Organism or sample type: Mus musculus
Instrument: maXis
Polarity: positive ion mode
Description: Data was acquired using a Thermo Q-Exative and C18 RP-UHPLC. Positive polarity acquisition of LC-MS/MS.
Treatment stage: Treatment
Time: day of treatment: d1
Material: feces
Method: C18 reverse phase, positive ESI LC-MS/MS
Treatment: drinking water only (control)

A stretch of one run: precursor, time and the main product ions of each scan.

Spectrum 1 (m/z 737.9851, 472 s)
{"ms2": [[87.0452, 4], [116.0935, 3], [117.0908, 5], [118.0918, 3], [120.0794, 3], [151.0686, 3], [187.1475, 6], [191.1419, 3], [215.1504, 3], [233.1747, 5], [243.0952, 3], [263.1521, 5], [278.1698, 3], [351.1887, 3], [365.0548, 3], [374.0699, 3], [400.3775, 3], [400.8351, 3], [424.8251, 3], [455.2755, 3], [459.3474, 5], [460.3608, 4], [595.7151, 3], [731.2753, 3], [735.4340, 3], [735.5038, 5], [736.4795, 3], [737.9847, 100]]}

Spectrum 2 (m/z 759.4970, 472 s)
{"ms2": [[157.1005, 8], [158.9711, 10], [223.1281, 8], [294.9402, 7], [315.0847, 7], [330.2422, 7], [331.1967, 7], [337.1784, 6], [340.1857, 7], [373.2284, 7], [381.3254, 7], [396.8372, 7], [513.3750, 6], [562.2208, 7], [565.3266, 6], [601.3372, 7], [605.7913, 7], [693.9662, 11], [694.5477, 7], [695.1818, 9], [711.0693, 7], [720.9154, 7], [723.4734, 9], [750.6257, 6], [755.9563, 7], [756.6069, 6], [757.3379, 6], [759.4924, 100]]}

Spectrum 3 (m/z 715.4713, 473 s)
{"ms2": [[76.8951, 3], [108.0860, 3], [137.1081, 3], [140.0733, 3], [159.1391, 3], [176.1343, 3], [177.1156, 4], [192.1023, 4], [209.1107, 3], [255.1658, 3], [283.1721, 3], [297.2526, 3], [325.1753, 3], [361.2702, 3], [368.8821, 2], [372.4338, 3], [373.2318, 3], [389.2047, 3], [570.4002, 3], [603.4157, 3], [612.2377, 3], [711.4681, 3], [711.9292, 3], [712.4396, 6], [712.5809, 3], [713.4405, 4], [713.5032, 5], [715.4712, 100]]}

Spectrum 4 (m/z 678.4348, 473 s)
{"ms2": [[108.0849, 4], [115.0827, 2], [117.0857, 2], [128.8539, 2], [152.9707, 2], [255.1653, 2], [260.1400, 2], [264.1730, 2], [276.1510, 2], [289.1305, 3], [293.1641, 2], [319.1949, 2], [340.2334, 2], [351.2468, 4], [373.2399, 2], [378.3482, 2], [405.2193, 3], [493.2795, 2], [521.3123, 3], [637.3705, 2], [640.4252, 2], [642.4061, 2], [649.4269, 7], [649.9357, 3], [650.9265, 3], [663.3254, 2], [676.7035, 3], [678.4346, 100]]}

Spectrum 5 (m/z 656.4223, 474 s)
{"ms2": [[87.0484, 2], [103.0376, 1], [108.0863, 1], [151.0978, 1], [175.1355, 2], [186.1262, 2], [245.1358, 1], [291.2000, 1], [303.1703, 2], [304.1920, 2], [307.0662, 1], [327.2218, 2], [332.2243, 1], [361.1871, 2], [366.8841, 1], [389.2479, 2], [419.2271, 2], [458.0709, 2], [484.0774, 1], [535.3151, 2], [574.9058, 2], [596.3703, 1], [596.7345, 2], [617.3492, 1], [621.4182, 2], [627.4149, 3], [627.9225, 3], [656.4207, 100]]}

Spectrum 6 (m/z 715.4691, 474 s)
{"ms2": [[108.0842, 3], [108.1049, 3], [116.0807, 3], [117.0938, 4], [120.9696, 3], [131.0692, 7], [133.0844, 5], [157.1043, 3], [175.1303, 5], [178.9953, 3], [303.1652, 3], [306.2817, 3], [321.1905, 3], [328.2295, 3], [345.2053, 3], [375.2166, 3], [382.8370, 3], [415.2143, 3], [430.1932, 3], [441.3938, 3], [505.9297, 3], [654.7471, 3], [711.9350, 3], [712.4445, 6], [713.3294, 3], [713.4849, 3], [713.5365, 3], [715.4709, 100]]}

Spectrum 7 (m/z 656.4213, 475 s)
{"ms2": [[103.0355, 2], [115.0763, 1], [133.0854, 1], [141.0136, 1], [147.0621, 1], [155.0999, 1], [157.1258, 2], [303.1483, 2], [343.1069, 1], [361.1842, 3], [376.2570, 1], [389.8728, 1], [402.2254, 1], [419.2192, 2], [438.8332, 1], [535.3077, 1], [562.5178, 1], [583.8966, 1], [593.3384, 1], [594.3646, 2], [604.8133, 1], [623.3967, 1], [627.4219, 5], [627.9186, 3], [628.9116, 1], [645.6377, 1], [654.4263, 1], [656.4213, 100]]}

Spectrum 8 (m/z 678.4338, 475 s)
{"ms2": [[142.9465, 3], [166.0156, 2], [175.1278, 3], [177.1066, 2], [233.1747, 4], [235.1246, 2], [288.1583, 2], [305.2424, 2], [307.2300, 2], [348.1662, 2], [351.2478, 14], [352.2531, 3], [374.2392, 2], [385.0379, 2], [389.2584, 3], [469.2951, 2], [579.3181, 2], [610.3141, 2], [617.1024, 2], [642.9280, 3], [649.4252, 7], [649.8066, 2], [649.9390, 7], [650.4308, 2], [651.4597, 2], [667.4535, 2], [676.4871, 3], [678.4352, 100]]}

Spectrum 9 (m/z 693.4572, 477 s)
{"ms2": [[103.0355, 4], [117.0880, 8], [131.0688, 8], [157.1243, 5], [158.1226, 4], [158.9683, 4], [215.1533, 4], [238.0815, 4], [302.9036, 5], [313.1012, 4], [333.1569, 4], [339.2166, 7], [368.1990, 4], [413.2924, 5], [465.2810, 4], [469.8676, 6], [501.3034, 4], [572.6102, 4], [576.4098, 4], [611.1807, 4], [655.4116, 5], [656.4210, 17], [656.9218, 7], [657.4301, 7], [663.4172, 8], [689.9214, 6], [691.4790, 10], [693.4568, 100]]}

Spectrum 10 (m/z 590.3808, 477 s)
{"ms2": [[109.0993, 7], [111.0809, 9], [143.0916, 9], [191.0375, 7], [194.1162, 8], [267.1767, 8], [291.2328, 9], [311.2494, 7], [312.2575, 7], [321.2368, 8], [321.2654, 8], [322.8351, 8], [388.2354, 7], [390.8956, 7], [405.1131, 8], [411.3624, 7], [447.2831, 13], [449.2469, 8], [465.7869, 10], [506.3394, 7], [532.6550, 9], [545.3497, 8], [554.3704, 65], [554.8748, 59], [555.3751, 26], [555.8729, 14], [562.3811, 8], [590.3815, 100]]}

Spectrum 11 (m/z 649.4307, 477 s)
{"ms2": [[100.0846, 4], [103.0399, 5], [147.0663, 4], [157.1317, 4], [164.9173, 4], [167.1060, 5], [173.1343, 5], [195.1729, 4], [209.0647, 4], [234.0528, 4], [285.1527, 4], [289.1817, 6], [295.2062, 4], [333.8067, 4], [339.2097, 7], [373.2438, 4], [377.1638, 4], [389.2517, 6], [435.2217, 6], [449.8202, 4], [450.8190, 5], [477.2963, 4], [495.8437, 4], [498.1837, 4], [612.4149, 4], [645.8816, 8], [647.4375, 9], [649.4322, 100]]}

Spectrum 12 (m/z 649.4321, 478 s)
{"ms2": [[101.0994, 5], [108.0924, 3], [109.0847, 4], [115.0789, 3], [139.9744, 3], [175.1384, 4], [237.1406, 3], [260.2167, 3], [272.1451, 3], [275.2002, 3], [284.9377, 3], [292.3241, 3], [310.9029, 4], [328.2365, 4], [339.2207, 6], [350.2243, 3], [381.9349, 4], [389.2463, 3], [440.2874, 4], [541.4218, 3], [594.7544, 3], [596.4427, 3], [633.5311, 3], [645.8939, 6], [646.4305, 6], [646.9159, 4], [647.4477, 4], [649.4286, 100]]}

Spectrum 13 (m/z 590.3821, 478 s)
{"ms2": [[130.1183, 14], [137.1313, 15], [154.9736, 10], [162.9991, 11], [175.1342, 11], [177.0986, 10], [180.8965, 10], [195.9540, 11], [197.9404, 12], [242.1506, 9], [283.9084, 9], [319.2599, 14], [358.2122, 12], [399.3596, 10], [411.3641, 12], [412.3632, 10], [433.1503, 9], [439.2910, 10], [505.2946, 11], [552.3466, 11], [554.3684, 47], [554.4230, 11], [554.8704, 30], [554.9942, 11], [555.3780, 21], [556.3672, 9], [587.4129, 10], [590.3837, 100]]}

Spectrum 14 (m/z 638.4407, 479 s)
{"ms2": [[110.1003, 15], [117.0905, 10], [158.9711, 13], [207.0631, 10], [229.1576, 11], [233.1806, 12], [273.1627, 9], [375.1986, 11], [387.2369, 10], [388.8386, 9], [423.2039, 11], [483.1983, 10], [491.2679, 11], [519.9176, 13], [523.3410, 10], [575.3817, 9], [577.0263, 22], [578.0504, 13], [581.7242, 10], [591.2834, 9], [599.4177, 10], [634.9072, 100], [635.4175, 59], [635.9114, 49], [636.0668, 12], [636.4106, 21], [636.4734, 12], [636.9187, 9]]}

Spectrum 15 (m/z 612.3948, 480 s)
{"ms2": [[97.0667, 4], [99.0892, 4], [101.0974, 3], [103.0557, 3], [115.0740, 3], [117.0906, 3], [137.0964, 3], [175.1331, 3], [194.0801, 4], [197.1246, 3], [255.1588, 3], [279.2417, 3], [293.2049, 3], [304.1781, 3], [331.1772, 4], [342.7865, 3], [418.2497, 3], [447.2685, 3], [459.1946, 3], [506.3257, 3], [535.3537, 3], [552.0431, 3], [553.3517, 3], [554.3669, 3], [575.3294, 4], [583.3946, 10], [583.8939, 12], [612.3940, 100]]}

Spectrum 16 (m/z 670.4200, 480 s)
{"ms2": [[97.0706, 8], [115.0740, 15], [157.0993, 11], [162.9916, 8], [188.1114, 9], [252.1416, 9], [322.2066, 9], [329.2458, 8], [343.2261, 10], [355.2086, 9], [393.7068, 9], [405.2890, 8], [428.8376, 8], [445.2360, 8], [527.1362, 8], [557.8454, 11], [579.3589, 8], [592.0911, 8], [605.3949, 9], [614.9357, 11], [634.4054, 34], [634.9115, 53], [635.4101, 24], [637.5656, 8], [667.4073, 19], [667.5096, 16], [668.4098, 8], [670.4199, 100]]}

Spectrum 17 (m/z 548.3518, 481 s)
{"ms2": [[92.0582, 48], [95.0850, 49], [101.0674, 69], [131.0725, 45], [133.0945, 49], [147.9886, 51], [193.0457, 44], [217.0674, 48], [218.9328, 43], [229.8835, 52], [231.1288, 53], [239.1408, 53], [278.9008, 56], [288.1447, 87], [295.8455, 52], [301.1553, 48], [325.2146, 47], [352.2511, 43], [353.2347, 51], [391.2336, 47], [433.2745, 55], [440.2542, 52], [445.2780, 61], [519.3098, 46], [545.3898, 100], [546.0126, 58], [546.4014, 77], [548.3475, 52]]}

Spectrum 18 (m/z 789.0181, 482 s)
{"ms2": [[46.9911, 5], [96.9277, 3], [108.0832, 4], [117.0902, 6], [151.1101, 4], [155.0999, 4], [166.0514, 3], [175.1358, 6], [184.0708, 4], [188.0978, 4], [204.0874, 3], [233.1685, 5], [295.2064, 4], [389.2474, 3], [511.2960, 4], [564.7877, 3], [582.4561, 3], [641.3962, 4], [697.4056, 3], [704.1628, 3], [723.4795, 4], [747.7850, 3], [780.6633, 5], [786.1384, 4], [787.0109, 3], [787.4629, 4], [787.5015, 6], [789.0204, 100]]}

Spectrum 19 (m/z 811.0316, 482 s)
{"ms2": [[117.0897, 7], [123.8972, 6], [133.0899, 6], [157.0999, 5], [175.1345, 5], [186.1288, 6], [215.1649, 5], [240.1040, 5], [307.2368, 5], [327.2253, 7], [346.0700, 5], [354.0967, 5], [443.1830, 5], [448.3034, 7], [476.1712, 5], [479.1430, 6], [485.3508, 5], [533.3435, 5], [553.3143, 5], [559.6545, 5], [565.3973, 5], [588.8111, 6], [597.3074, 6], [669.7612, 5], [740.4587, 5], [808.0132, 8], [808.6428, 5], [811.0327, 100]]}

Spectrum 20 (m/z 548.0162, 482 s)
{"ms2": [[80.9453, 8], [96.8572, 7], [157.1242, 6], [163.1236, 7], [193.0070, 7], [213.0472, 6], [240.9187, 8], [266.1735, 7], [267.1571, 6], [277.1826, 7], [295.2064, 9], [302.8516, 7], [315.9215, 6], [319.1970, 6], [343.2209, 10], [377.1636, 7], [382.2264, 7], [389.2560, 8], [481.3081, 6], [514.2670, 8], [531.3437, 7], [538.3317, 6], [545.3134, 7], [545.3987, 100], [546.0044, 7], [546.4051, 34], [546.4849, 7], [548.0128, 23]]}

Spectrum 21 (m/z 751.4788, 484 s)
{"ms2": [[89.0616, 4], [108.0841, 3], [117.0899, 7], [118.0940, 3], [133.0853, 3], [186.1208, 3], [201.0598, 3], [313.1966, 4], [314.1958, 5], [325.2092, 4], [329.1302, 3], [331.2651, 3], [356.8401, 3], [371.2375, 3], [389.2441, 5], [434.9974, 3], [464.8090, 3], [493.2647, 4], [551.3191, 4], [581.3531, 3], [697.4377, 4], [722.4740, 4], [722.9785, 8], [723.4774, 3], [725.4339, 3], [749.4263, 5], [749.4678, 4], [751.4788, 100]]}

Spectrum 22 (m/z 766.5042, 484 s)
{"ms2": [[89.0597, 2], [99.0767, 2], [117.0896, 6], [144.0800, 2], [175.1284, 2], [244.1655, 2], [283.1786, 2], [305.2641, 2], [325.2063, 3], [326.2127, 3], [347.8361, 2], [349.1901, 2], [363.1768, 2], [389.2070, 2], [471.3464, 2], [478.2946, 2], [483.8320, 2], [485.3549, 2], [505.3183, 3], [526.2734, 2], [569.3367, 2], [697.0117, 2], [724.1530, 2], [726.1016, 2], [729.4679, 2], [763.4551, 3], [764.9826, 2], [766.5016, 100]]}

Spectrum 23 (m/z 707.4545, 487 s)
{"ms2": [[104.0772, 2], [108.0859, 2], [117.0931, 3], [130.8954, 2], [133.0901, 1], [137.1009, 2], [157.1041, 1], [174.1137, 2], [175.1313, 2], [177.0296, 1], [195.1477, 1], [331.2164, 2], [341.1465, 2], [347.1709, 2], [348.1697, 2], [373.2317, 1], [389.2469, 2], [420.8145, 2], [447.2945, 2], [551.3344, 2], [662.4544, 1], [667.4152, 2], [678.4525, 3], [678.9781, 2], [679.9392, 1], [684.4205, 2], [705.4591, 2], [707.4542, 100]]}

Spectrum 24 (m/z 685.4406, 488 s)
{"ms2": [[104.9960, 1], [107.9396, 1], [108.0848, 2], [115.0730, 1], [147.1023, 1], [158.9621, 1], [175.1330, 3], [177.0958, 1], [284.0790, 1], [295.9478, 1], [303.1404, 1], [313.1956, 2], [322.2170, 1], [325.2167, 1], [361.1819, 2], [361.2249, 1], [407.2497, 1], [410.1617, 1], [419.2280, 1], [477.2665, 1], [486.9590, 1], [583.3959, 1], [591.3555, 1], [656.4443, 6], [656.9326, 4], [657.4429, 1], [680.4266, 1], [685.4410, 100]]}

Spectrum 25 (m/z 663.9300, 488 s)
{"ms2": [[87.0450, 2], [99.0801, 2], [108.0849, 3], [109.0597, 2], [117.0935, 5], [135.1041, 2], [167.1006, 2], [186.1234, 2], [191.1234, 2], [201.0964, 2], [313.1961, 2], [325.2094, 3], [367.8552, 2], [375.2020, 2], [375.9789, 2], [376.2758, 2], [433.2390, 2], [555.4900, 2], [594.0076, 2], [604.2943, 2], [612.4139, 2], [625.6196, 2], [634.4235, 5], [634.9257, 5], [635.4318, 3], [652.1389, 2], [661.4555, 2], [663.9308, 100]]}

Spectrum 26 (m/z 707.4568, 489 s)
{"ms2": [[89.0560, 3], [103.0383, 3], [172.1128, 3], [188.1017, 7], [191.0894, 3], [216.8534, 3], [222.1223, 3], [249.1388, 3], [263.1623, 3], [325.2128, 4], [344.8898, 3], [348.8303, 3], [405.2216, 3], [435.2708, 4], [473.1087, 3], [477.2776, 5], [548.3821, 3], [568.7152, 3], [579.3698, 3], [593.3558, 3], [621.4399, 3], [674.4265, 3], [678.4432, 3], [679.4609, 5], [689.4062, 4], [704.4494, 3], [704.7742, 4], [707.4546, 100]]}

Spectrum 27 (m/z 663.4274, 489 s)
{"ms2": [[90.9774, 1], [103.0404, 1], [108.0861, 1], [117.0904, 2], [118.0982, 1], [119.0746, 1], [157.1294, 1], [175.1388, 2], [215.1441, 1], [259.1113, 1], [317.1541, 2], [325.2093, 2], [375.1930, 2], [387.2521, 1], [420.1947, 1], [433.2414, 2], [434.2427, 1], [447.2892, 1], [487.3208, 2], [491.2852, 2], [603.9291, 1], [634.4259, 3], [634.9258, 4], [635.4218, 2], [651.7934, 1], [661.0801, 1], [661.4156, 1], [663.4275, 100]]}

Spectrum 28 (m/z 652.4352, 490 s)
{"ms2": [[83.0993, 22], [103.0365, 41], [117.0947, 56], [157.1065, 22], [161.0814, 41], [175.1332, 34], [179.1014, 28], [313.1911, 24], [317.2037, 27], [322.3810, 26], [337.2721, 42], [375.1979, 52], [389.2548, 21], [415.2298, 35], [433.2437, 100], [434.2260, 21], [480.3964, 22], [491.2801, 36], [547.3065, 28], [549.3284, 36], [550.3300, 31], [593.3776, 25], [596.0595, 23], [607.3683, 72], [631.3557, 23], [648.8943, 27], [649.3995, 25], [650.7396, 22]]}

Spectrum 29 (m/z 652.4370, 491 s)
{"ms2": [[103.0389, 60], [117.0921, 30], [161.0836, 51], [177.1539, 23], [180.1111, 25], [201.0766, 23], [233.1676, 22], [237.1311, 23], [351.2514, 34], [373.2277, 31], [375.1978, 88], [377.1939, 30], [431.2246, 31], [433.2394, 54], [434.2458, 27], [483.3857, 22], [491.2867, 80], [504.4141, 27], [525.3615, 23], [549.3276, 29], [582.7095, 29], [583.3864, 51], [584.3645, 34], [596.0442, 25], [607.3736, 75], [619.3926, 100], [619.8918, 38], [648.9120, 23]]}

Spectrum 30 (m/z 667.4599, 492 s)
{"ms2": [[89.0090, 11], [116.0847, 11], [117.0877, 14], [157.1228, 18], [175.1334, 16], [178.1183, 12], [188.1003, 12], [233.1673, 11], [277.1921, 11], [327.2254, 14], [347.2068, 14], [383.2721, 13], [389.2463, 14], [405.2457, 19], [407.3681, 11], [447.2906, 20], [463.2858, 20], [467.0528, 12], [519.2780, 12], [579.3661, 19], [634.3982, 34], [637.4138, 25], [663.4352, 19], [663.9307, 60], [664.4321, 100], [664.9343, 30], [665.0969, 15], [665.4290, 28]]}
